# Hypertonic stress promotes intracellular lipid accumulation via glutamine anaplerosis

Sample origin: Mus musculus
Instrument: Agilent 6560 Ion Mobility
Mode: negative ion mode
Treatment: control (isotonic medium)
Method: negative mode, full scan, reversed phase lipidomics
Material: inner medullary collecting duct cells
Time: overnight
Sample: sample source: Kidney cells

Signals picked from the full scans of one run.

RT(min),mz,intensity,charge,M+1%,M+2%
29.39,343.0027,8.0e3,-,-,-
29.43,298.9986,8.0e3,-,-,-
29.44,451.0117,1.2e4,-,-,-
29.44,283.0010,8.0e3,-,-,-
29.49,533.0228,1.0e4,1,23,-
29.51,321.0048,8.8e3,-,-,-
29.53,264.9932,9.8e3,-,-,-
29.54,243.1599,2.3e4,-,-,-
29.54,495.0201,8.9e3,-,-,-
29.56,559.0265,1.0e4,-,-,-
29.61,347.0031,8.5e3,-,-,-
29.64,539.0223,8.3e3,-,-,-
29.69,207.1387,8.5e3,-,-,-
29.77,331.0031,7.9e3,-,-,-
29.81,393.0079,8.4e3,-,-,-
29.84,298.9978,7.9e3,-,-,-
